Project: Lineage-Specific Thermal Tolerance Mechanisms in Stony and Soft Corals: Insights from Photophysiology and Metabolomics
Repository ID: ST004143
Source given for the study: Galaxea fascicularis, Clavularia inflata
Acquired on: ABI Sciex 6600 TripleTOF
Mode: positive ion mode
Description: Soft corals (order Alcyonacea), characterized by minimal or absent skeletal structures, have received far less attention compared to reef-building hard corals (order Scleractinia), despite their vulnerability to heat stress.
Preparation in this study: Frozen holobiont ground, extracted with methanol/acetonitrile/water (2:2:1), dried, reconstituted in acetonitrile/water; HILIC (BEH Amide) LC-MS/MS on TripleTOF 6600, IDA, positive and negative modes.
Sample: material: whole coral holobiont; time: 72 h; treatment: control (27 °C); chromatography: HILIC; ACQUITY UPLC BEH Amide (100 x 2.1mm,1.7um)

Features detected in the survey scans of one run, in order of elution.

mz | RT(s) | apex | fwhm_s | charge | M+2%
227.104 | 83 | 1.2e6 | 16 | - | -
117.070 | 83 | 1.0e6 | 6 | - | -
188.093 | 84 | 2.4e6 | 71 | - | -
910.713 | 84 | 2.1e6 | 24 | - | -
96.956 | 84 | 1.9e6 | 24 | - | -
710.593 | 84 | 1.6e6 | 5 | - | -
291.195 | 84 | 1.2e6 | 8 | - | -
97.068 | 84 | 1.1e6 | 17 | - | -
546.400 | 84 | 6.9e6 | 9 | 1 | -
568.382 | 84 | 3.0e6 | 11 | 1 | -
556.382 | 84 | 2.3e6 | 12 | - | -
207.138 | 84 | 1.9e6 | 5 | - | -
153.113 | 84 | 1.3e6 | 47 | - | -
964.562 | 84 | 1.1e6 | 9 | - | -
1000.599 | 84 | 1.1e6 | 6 | - | -
317.211 | 85 | 1.5e7 | 7 | 1 | -
974.582 | 85 | 1.3e7 | 31 | 1 | 25
973.571 | 85 | 5.9e6 | 30 | - | -
299.200 | 85 | 5.4e6 | 9 | - | -
534.400 | 85 | 1.6e6 | 11 | - | -
684.577 | 85 | 1.2e6 | 5 | - | -
719.240 | 85 | 1.2e6 | 39 | - | -
542.332 | 85 | 1.1e6 | 7 | - | -
705.225 | 85 | 1.1e6 | 18 | - | -
335.222 | 86 | 1.4e7 | 9 | 1 | -
977.523 | 86 | 2.0e6 | 34 | 1 | -
165.091 | 86 | 1.2e6 | 8 | - | -
194.154 | 86 | 1.2e6 | 36 | - | -
566.400 | 86 | 8.1e6 | 7 | 2 | -
319.113 | 86 | 2.5e6 | 7 | - | -
415.135 | 86 | 2.2e6 | 7 | - | -
936.371 | 86 | 1.9e6 | 9 | - | -
410.233 | 86 | 1.8e6 | 5 | - | -
542.224 | 86 | 1.7e6 | 14 | - | -
557.245 | 86 | 1.7e6 | 11 | - | -
414.187 | 86 | 1.6e6 | 9 | - | -
184.087 | 86 | 1.5e6 | 76 | - | -
316.321 | 86 | 1.5e6 | 3 | - | -
635.255 | 86 | 1.4e6 | 9 | - | -
265.082 | 86 | 1.3e6 | 13 | - | -
371.145 | 86 | 1.1e6 | 5 | - | -
972.567 | 87 | 9.5e6 | 30 | - | -
979.538 | 87 | 2.7e6 | 35 | 1 | -
533.371 | 87 | 1.9e6 | 11 | - | -
656.547 | 87 | 1.8e6 | 5 | - | -
289.180 | 87 | 1.7e6 | 20 | - | -
333.206 | 87 | 1.7e6 | 11 | - | -
813.298 | 87 | 1.2e6 | 29 | - | -
572.504 | 88 | 9.7e6 | 6 | 1 | -
734.557 | 88 | 7.8e6 | 7 | 1 | 16
946.551 | 88 | 6.6e6 | 32 | 1 | -
175.087 | 88 | 4.0e6 | 13 | - | -
774.549 | 88 | 3.8e6 | 6 | 1 | -
554.493 | 88 | 3.7e6 | 6 | 1 | -
951.586 | 88 | 2.2e6 | 28 | 1 | -
380.279 | 88 | 1.6e6 | 4 | - | -
928.541 | 88 | 1.4e6 | 19 | - | -
458.177 | 88 | 1.3e6 | 30 | - | -
212.118 | 88 | 1.1e6 | 13 | - | -
732.541 | 88 | 1.0e6 | 4 | - | -
752.559 | 88 | 5.3e6 | 36 | 1 | -
760.533 | 88 | 2.7e6 | 7 | - | -
828.271 | 88 | 2.0e6 | 67 | - | -
359.258 | 88 | 1.8e6 | 32 | - | -
162.998 | 88 | 1.3e6 | 15 | - | -
229.082 | 88 | 1.3e6 | 5 | - | -
527.322 | 88 | 1.2e6 | 5 | - | -
239.104 | 88 | 1.1e6 | 44 | - | -
119.086 | 88 | 1.1e6 | 12 | - | -
241.119 | 88 | 1.0e6 | 15 | - | -
377.305 | 89 | 1.4e7 | 6 | 1 | -
395.315 | 89 | 1.3e7 | 5 | 1 | -
948.567 | 89 | 9.8e6 | 30 | 1 | -
558.488 | 89 | 6.5e6 | 7 | 1 | -
88.625 | 89 | 4.6e6 | 10 | - | -
359.294 | 89 | 2.1e6 | 5 | - | -
378.166 | 89 | 1.9e6 | 17 | - | -
954.559 | 89 | 1.7e6 | 19 | - | -
560.503 | 89 | 1.3e6 | 3 | - | -
195.101 | 89 | 1.2e6 | 5 | - | -
723.319 | 89 | 1.1e6 | 30 | - | -
295.092 | 89 | 1.1e6 | 10 | - | -
720.541 | 90 | 7.6e6 | 6 | 1 | 27
846.584 | 90 | 3.4e6 | 20 | 1 | -
311.237 | 90 | 3.0e6 | 6 | - | -
570.488 | 90 | 2.1e6 | 7 | - | -
738.549 | 90 | 1.9e6 | 8 | 1 | -
955.537 | 90 | 1.7e6 | 5 | - | -
479.333 | 90 | 1.5e6 | 13 | - | -
951.508 | 90 | 1.5e6 | 27 | - | -
519.356 | 90 | 1.4e6 | 13 | - | -
211.098 | 90 | 1.4e6 | 17 | - | -
376.321 | 90 | 1.2e6 | 7 | - | -
149.096 | 90 | 1.1e6 | 5 | - | -
587.319 | 90 | 2.6e6 | 7 | - | -
540.478 | 90 | 1.8e6 | 7 | - | -
930.557 | 90 | 1.8e6 | 15 | 1 | -
911.715 | 90 | 1.2e6 | 27 | - | -
177.091 | 90 | 1.2e6 | 3 | - | -
403.284 | 91 | 1.1e7 | 7 | 1 | -
375.214 | 91 | 5.8e6 | 8 | - | -
370.259 | 91 | 4.7e6 | 6 | - | -
582.364 | 91 | 4.1e6 | 7 | 1 | -
384.274 | 91 | 1.8e6 | 7 | - | -
329.247 | 91 | 1.5e6 | 6 | - | -
327.201 | 91 | 1.4e6 | 7 | - | -
385.274 | 91 | 1.2e6 | 7 | - | -
547.327 | 91 | 1.1e6 | 5 | - | -
505.340 | 91 | 1.2e7 | 14 | 1 | -
588.414 | 91 | 5.6e6 | 9 | 2 | -
478.329 | 91 | 5.1e6 | 14 | - | -
88.956 | 91 | 4.1e6 | 5 | - | -
344.228 | 91 | 2.0e6 | 8 | - | -
956.572 | 91 | 1.8e6 | 15 | 1 | -
825.655 | 91 | 1.2e6 | 7 | - | -
236.164 | 91 | 1.1e6 | 14 | - | -
88.625 | 92 | 4.8e6 | 7 | - | -
940.550 | 92 | 1.2e6 | 9 | - | -
253.119 | 92 | 1.2e6 | 6 | - | -
88.514 | 93 | 1.0e7 | 38 | - | -
799.631 | 93 | 7.2e6 | 37 | - | -
242.284 | 93 | 2.5e6 | 46 | - | -
796.523 | 93 | 1.8e6 | 16 | - | -
285.221 | 93 | 1.5e6 | 30 | - | -
284.124 | 93 | 1.3e6 | 6 | - | -
563.204 | 93 | 1.2e6 | 22 | - | -
361.274 | 93 | 1.2e6 | 13 | - | -
850.667 | 93 | 1.1e6 | 17 | - | -
556.348 | 93 | 1.1e6 | 5 | - | -
406.353 | 93 | 4.6e6 | 8 | - | -
377.269 | 93 | 3.9e6 | 9 | - | -
88.076 | 93 | 1.3e6 | 17 | - | -
955.544 | 93 | 1.2e6 | 5 | - | -
88.737 | 93 | 1.2e6 | 35 | - | -
238.109 | 93 | 1.1e6 | 24 | - | -
87.055 | 94 | 3.3e6 | 84 | - | -
796.718 | 94 | 1.9e6 | 30 | - | -
792.590 | 94 | 1.3e6 | 16 | - | -
143.081 | 94 | 1.0e6 | 5 | - | -
689.253 | 94 | 1.0e6 | 3 | - | -
262.237 | 95 | 5.0e6 | 5 | - | -
149.082 | 95 | 4.4e6 | 84 | - | -
139.098 | 95 | 3.3e6 | 71 | - | -
337.274 | 95 | 1.9e6 | 8 | - | -
176.034 | 95 | 1.8e6 | 24 | - | -
133.101 | 95 | 1.7e6 | 9 | - | -
263.236 | 95 | 1.6e6 | 6 | - | -
191.129 | 95 | 1.5e6 | 84 | - | -
510.364 | 95 | 1.5e6 | 7 | - | -
146.071 | 95 | 1.4e6 | 60 | - | -
224.093 | 95 | 1.4e6 | 31 | - | -
737.335 | 95 | 1.4e6 | 40 | - | -
636.470 | 95 | 1.4e6 | 20 | - | -
108.081 | 95 | 3.5e6 | 75 | - | -
114.066 | 95 | 2.6e6 | 67 | - | -
171.117 | 95 | 2.1e6 | 12 | - | -
126.091 | 95 | 1.8e6 | 65 | - | -
607.436 | 95 | 1.5e6 | 28 | - | -
227.129 | 95 | 1.3e6 | 24 | - | -
87.068 | 95 | 1.2e6 | 26 | - | -
634.453 | 95 | 1.1e6 | 16 | - | -
177.088 | 95 | 1.0e6 | 14 | - | -
611.466 | 96 | 1.2e6 | 18 | - | -
313.274 | 97 | 1.3e7 | 8 | 1 | -
353.270 | 97 | 4.2e6 | 9 | 1 | -
609.451 | 97 | 2.8e6 | 27 | - | -
331.284 | 97 | 2.6e6 | 9 | - | -
635.467 | 97 | 2.6e6 | 24 | - | -
185.132 | 97 | 1.6e6 | 13 | - | -
109.101 | 97 | 1.4e6 | 10 | - | -
211.098 | 97 | 1.3e6 | 16 | - | -
251.103 | 97 | 1.2e6 | 13 | - | -
759.482 | 97 | 1.1e6 | 6 | - | -
278.219 | 97 | 1.1e6 | 5 | - | -
530.333 | 97 | 1.3e7 | 9 | 1 | 9
333.242 | 97 | 1.1e7 | 11 | 1 | -
239.179 | 97 | 7.7e6 | 9 | 1 | -
91.054 | 97 | 4.7e6 | 9 | - | -
515.319 | 97 | 2.6e6 | 9 | - | -
542.332 | 97 | 2.4e6 | 9 | - | -
213.164 | 97 | 2.4e6 | 9 | - | -
95.086 | 97 | 2.1e6 | 13 | - | -
81.070 | 97 | 1.8e6 | 19 | - | -
117.070 | 97 | 1.8e6 | 10 | - | -
777.492 | 97 | 1.7e6 | 15 | 1 | -
145.101 | 97 | 1.7e6 | 9 | - | -
775.478 | 97 | 1.5e6 | 14 | - | -
175.112 | 97 | 1.3e6 | 5 | - | -
272.059 | 97 | 1.2e6 | 5 | - | -
815.622 | 97 | 1.1e6 | 6 | - | -
533.272 | 98 | 1.4e7 | 9 | 1 | -
493.279 | 98 | 1.3e7 | 9 | 1 | -
275.200 | 98 | 1.3e7 | 9 | 1 | -
331.227 | 98 | 9.3e6 | 9 | 1 | -
215.179 | 98 | 8.9e6 | 8 | 1 | -
784.612 | 98 | 8.3e6 | 36 | 1 | -
229.195 | 98 | 6.4e6 | 9 | 1 | -
284.295 | 98 | 4.1e6 | 20 | - | -
175.148 | 98 | 4.1e6 | 9 | - | -
633.451 | 98 | 2.8e6 | 30 | - | -
